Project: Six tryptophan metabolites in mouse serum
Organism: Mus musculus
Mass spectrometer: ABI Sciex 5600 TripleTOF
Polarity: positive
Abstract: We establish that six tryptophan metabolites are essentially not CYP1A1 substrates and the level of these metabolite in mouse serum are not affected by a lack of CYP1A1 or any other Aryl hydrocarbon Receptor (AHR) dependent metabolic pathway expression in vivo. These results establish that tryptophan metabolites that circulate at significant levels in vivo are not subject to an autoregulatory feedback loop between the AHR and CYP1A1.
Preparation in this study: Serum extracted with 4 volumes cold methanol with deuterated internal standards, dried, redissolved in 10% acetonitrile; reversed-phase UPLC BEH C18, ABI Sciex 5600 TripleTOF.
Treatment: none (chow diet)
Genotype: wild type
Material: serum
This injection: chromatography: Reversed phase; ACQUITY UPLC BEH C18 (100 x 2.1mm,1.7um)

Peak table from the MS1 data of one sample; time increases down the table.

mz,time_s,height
958.6883,624,7.9e2
877.3208,624,7.0e2
991.7060,624,6.6e2
876.1278,624,6.5e2
987.3463,624,5.7e2
979.7945,624,5.6e2
981.1259,624,5.0e2
919.4591,624,4.8e2
980.1442,624,3.6e2
993.0334,624,2.9e2
455.2231,627,1.4e3
950.9017,627,1.1e3
966.4682,627,8.4e2
393.2229,627,8.3e2
966.5821,627,7.0e2
991.4714,627,5.0e2
986.5889,629,2.7e3
986.4743,629,2.2e3
986.3651,629,1.9e3
968.0222,629,1.3e3
973.7996,629,6.8e2
966.6931,629,5.2e2
989.3658,629,5.2e2
874.3233,629,4.7e2
991.5929,629,3.8e2
974.3517,632,1.4e3
974.2448,632,1.4e3
971.4724,632,1.4e3
974.7996,632,1.2e3
971.5768,632,6.2e2
427.1918,635,2.3e3
361.1856,635,1.3e3
331.1029,640,2.9e3
296.2295,640,2.5e3
333.0984,640,8.9e2
303.1840,640,7.3e2
369.1222,642,2.5e3
302.1746,642,1.8e3
349.0880,642,1.3e3
653.4088,642,1.2e3
475.2840,642,1.1e3
350.1751,642,8.4e2
305.6225,642,6.9e2
337.1616,642,4.8e2
309.1645,645,1.9e3
372.0992,645,8.4e2
697.4310,645,5.8e2
323.1829,645,5.2e2
984.3562,648,1.9e3
325.1611,648,1.6e3
369.1878,648,1.5e3
988.4639,648,8.4e2
980.1267,648,4.9e2
990.3400,648,4.9e2
415.2370,648,3.3e2
989.3595,650,6.3e2
419.2257,653,2.2e3
519.3084,653,7.0e2
427.1917,655,1.7e3
563.3367,655,1.2e3
319.1555,655,1.1e3
341.1906,655,9.5e2
464.2807,655,9.1e2
228.1953,655,8.5e2
373.0976,655,7.1e2
195.1364,655,5.9e2
370.1892,655,4.4e2
558.3814,655,3.5e2
301.2004,655,2.8e2
421.2596,655,2.8e2
741.4537,658,9.8e2
343.2121,658,6.8e2
785.4824,658,6.7e2
255.1571,658,5.7e2
404.2372,658,4.9e2
382.2234,658,3.5e2
221.1529,658,2.0e2
355.0682,658,1.9e2
360.2105,658,1.8e2
351.1771,658,1.8e2
392.2263,661,1.8e3
395.1656,661,1.2e3
453.1721,661,9.8e2
399.1873,661,9.6e2
432.2784,661,9.4e2
419.1637,661,6.9e2
413.1529,661,6.3e2
335.1240,661,4.5e2
367.2048,661,4.0e2
426.2488,661,3.9e2
295.1530,661,3.6e2
830.5127,661,3.1e2
265.1438,661,2.7e2
968.9158,661,2.4e2
554.2402,661,2.0e2
516.2957,663,2.3e3
498.2854,663,2.1e3
428.1106,663,1.9e3
538.2776,663,1.5e3
480.2757,663,1.4e3
325.1609,663,1.3e3
462.2643,663,1.1e3
607.3644,663,7.8e2
431.1178,663,7.4e2
372.1007,663,6.0e2
829.5066,663,3.4e2
355.1693,663,3.3e2
570.2151,663,2.7e2
126.9599,663,2.4e2
233.1140,663,2.3e2
311.1815,663,1.9e2
311.2159,663,1.8e2
149.0220,663,1.7e2
420.2571,666,1.1e3
237.1476,666,1.1e3
300.2156,666,7.9e2
560.2593,666,4.9e2
269.1349,666,4.1e2
261.1093,666,3.9e2
298.1990,666,2.6e2
970.8147,666,2.5e2
445.7852,666,2.5e2
447.2904,666,2.5e2
381.1864,666,2.4e2
923.4586,668,1.9e3
251.1266,668,1.8e3
923.3487,668,1.5e3
243.1579,668,1.1e3
283.1501,668,6.9e2
209.1164,668,6.3e2
382.2575,671,1.1e3
455.2233,673,1.2e3
448.2644,673,4.2e2
427.1592,673,2.6e2
459.2851,673,1.9e2
448.2962,673,1.7e2
303.1563,673,1.7e2
309.1658,676,1.5e3
470.2755,676,3.2e2
492.2885,676,2.5e2
467.7974,676,2.2e2
263.1229,676,2.0e2
140.0673,676,1.3e2
78.9983,676,9.9e1
287.1841,679,3.3e2
126.9621,679,1.5e2
311.1448,681,1.6e3
128.9504,681,2.4e2
389.2664,684,2.7e3
371.2564,684,1.4e3
69.9926,684,1.1e2
549.2344,686,1.9e3
441.2069,686,7.1e2
321.1295,686,6.3e2
289.1391,686,3.5e2
109.0998,686,2.4e2
514.3003,686,2.4e2
492.3195,686,1.9e2
228.1582,686,1.8e2
225.1468,686,1.5e2
113.9619,686,1.1e2
455.3125,689,8.3e2
291.1546,689,7.5e2
317.1715,689,6.9e2
409.1819,689,6.7e2
473.3228,689,6.4e2
667.4198,689,5.3e2
623.3936,689,5.1e2
366.1372,689,4.8e2
321.1647,689,4.8e2
673.2272,689,3.2e2
536.3135,689,2.5e2
464.2772,689,2.5e2
233.1138,689,2.1e2
511.8245,689,1.7e2
489.3140,689,1.7e2
235.1304,689,1.6e2
404.2311,689,1.5e2
383.2016,692,1.9e3
299.1829,692,9.2e2
351.1760,692,5.5e2
275.1237,692,4.4e2
334.2208,692,4.2e2
359.2030,692,2.9e2
71.9284,692,1.6e2
457.3286,694,2.2e3
277.1398,694,2.1e3
497.3206,694,1.2e3
343.2095,694,7.4e2
439.3172,694,6.0e2
273.1431,694,3.7e2
712.4512,694,3.1e2
403.2276,694,2.5e2
268.1869,697,2.3e3
193.1570,697,2.0e3
477.3627,697,1.9e3
273.2521,697,1.3e3
175.1466,697,1.2e3
600.3277,697,7.7e2
445.2743,697,4.2e2
622.3036,697,3.7e2
552.3252,697,3.5e2
217.1041,697,2.0e2
355.0644,697,1.5e2
469.2373,699,1.4e3
447.2548,699,8.9e2
411.2387,699,6.7e2
327.1115,699,4.1e2
467.3141,699,3.8e2
418.2365,699,2.9e2
223.1674,699,1.8e2
215.1272,699,1.7e2
236.9375,699,1.5e2
389.2652,702,2.7e3
429.2573,702,2.4e3
434.2712,702,2.3e3
333.1625,702,1.8e3
185.1160,702,1.6e3
327.1515,702,1.5e3
445.1338,702,1.5e3
443.1306,702,1.4e3
158.1526,702,7.9e2
253.1785,702,7.8e2
755.4697,702,7.6e2
799.5014,702,7.3e2
316.3021,702,7.3e2
364.2684,702,6.2e2
373.0984,702,4.4e2
295.1884,702,4.3e2
602.3431,702,3.5e2
346.1205,702,2.9e2
320.1617,702,2.8e2
313.1394,702,2.6e2
309.1308,702,2.3e2
422.2643,702,2.2e2
61.0393,702,2.1e2
173.0772,702,1.8e2
158.9603,705,9.0e2
251.1253,705,8.9e2
533.3246,705,8.9e2
843.5256,705,8.4e2
487.3021,705,7.5e2
433.2577,705,5.7e2
365.1912,705,5.2e2
345.2065,705,4.8e2
335.1234,705,4.7e2
367.1471,705,2.0e2
190.9319,705,1.8e2
186.9549,705,1.4e2
237.1470,707,1.7e3
229.1195,707,1.7e3
255.1583,707,1.6e3
277.1392,707,1.2e3
207.1362,707,7.1e2
455.2680,707,6.5e2
572.3969,707,3.1e2
117.9338,707,2.9e2
253.1424,707,2.5e2
279.1546,712,1.1e3
477.2829,712,7.3e2
577.3538,712,6.4e2
112.9549,712,6.1e2
474.8034,712,4.2e2
427.2066,712,3.1e2
118.0852,712,3.0e2
211.1322,712,2.9e2
342.2625,715,2.3e3
337.1951,715,1.3e3
291.1553,715,1.3e3
343.2654,715,1.0e3
305.1710,715,9.0e2
621.3759,715,9.0e2
931.5763,715,6.4e2
499.7961,715,6.0e2
269.1734,715,4.6e2
315.2149,715,3.9e2
213.1464,715,3.8e2
466.2893,715,3.8e2
381.2205,715,3.7e2
616.4201,715,3.5e2
510.3166,715,3.1e2
511.3011,715,2.5e2
208.9420,715,2.5e2
665.4029,718,7.8e2
373.2108,718,7.0e2
975.5935,718,3.1e2
261.1443,720,2.4e3
221.1526,720,1.2e3
473.3220,720,1.2e3
239.1619,720,8.5e2
543.3206,720,7.7e2
709.4290,720,7.5e2
375.2112,720,4.9e2
372.0971,720,4.7e2
499.3283,720,3.7e2
388.2253,720,3.6e2
252.1592,720,3.6e2
413.2616,720,3.5e2
521.8102,720,2.7e2
329.1586,720,2.4e2
235.1294,720,2.2e2
521.3097,723,1.4e3
371.2558,723,1.4e3
497.3168,723,8.1e2
587.3466,723,6.7e2
358.2809,723,6.3e2
430.2645,723,6.1e2
439.3139,723,5.5e2
319.2250,723,5.4e2
369.2233,723,5.2e2
540.8431,723,5.2e2
324.1877,723,4.6e2
351.2140,723,4.2e2
325.1591,723,4.1e2
381.0354,723,4.0e2
550.3088,723,3.5e2
395.2014,723,3.1e2
377.2277,725,8.9e2
386.2873,725,7.7e2
251.1636,725,7.1e2
410.2349,725,3.4e2
562.8568,725,3.2e2
298.1706,725,3.1e2
294.1705,725,2.6e2
518.8279,725,2.6e2
632.1690,725,2.2e2
440.3213,728,1.6e3
475.3372,728,9.0e2
283.1887,728,7.1e2
452.2876,728,2.6e2
323.1818,730,2.4e3
301.1989,730,9.4e2
455.2226,733,2.6e3
229.1417,733,1.3e3
397.2161,736,2.3e3
253.1408,736,2.3e3
401.2149,736,2.0e3
365.1922,736,1.4e3
418.2491,736,8.2e2
383.2022,736,7.3e2
440.2651,736,6.1e2
348.1980,736,3.7e2
149.0221,736,3.6e2
431.1985,738,1.2e3
813.5151,738,9.2e2
446.2731,738,9.1e2
213.1466,738,8.7e2
481.2394,738,8.6e2
436.2535,738,8.2e2
497.2704,738,5.8e2
392.2252,738,5.2e2
660.1652,738,5.0e2
600.3251,738,5.0e2
418.2793,738,3.6e2
388.2657,738,3.1e2
495.8137,738,3.0e2
462.2748,741,2.7e3
528.3152,741,1.8e3
526.3378,741,1.8e3
371.0988,741,1.7e3
506.3008,741,1.5e3
550.3266,741,1.4e3
309.2026,741,1.3e3
484.3188,741,1.3e3
503.8246,741,1.2e3
525.8389,741,1.0e3
193.1548,741,7.9e2
457.2770,741,7.8e2
480.2796,741,7.5e2
484.2898,741,7.4e2
506.3326,741,7.3e2
315.1555,741,7.2e2
547.8506,741,6.1e2
375.1524,741,5.9e2
411.2368,741,5.7e2
528.8195,741,5.6e2
243.8835,741,4.4e2
470.2424,741,4.4e2
601.3330,741,4.0e2
462.7790,741,3.5e2
371.2487,741,3.1e2
139.1111,741,2.9e2
61.0388,741,2.8e2
162.0751,741,2.8e2
580.2963,743,2.2e3
572.3429,743,9.6e2
540.3042,743,8.1e2
447.2897,743,5.5e2
447.2508,743,4.3e2
244.1893,743,1.8e2
90.5061,743,1.5e2
374.2240,743,1.5e2
237.1474,746,2.8e3
242.1743,746,2.7e3
347.1801,746,2.0e3
579.3623,746,7.0e2
535.3383,746,5.9e2
638.3781,746,4.8e2
267.1934,746,3.8e2
635.9028,746,3.1e2
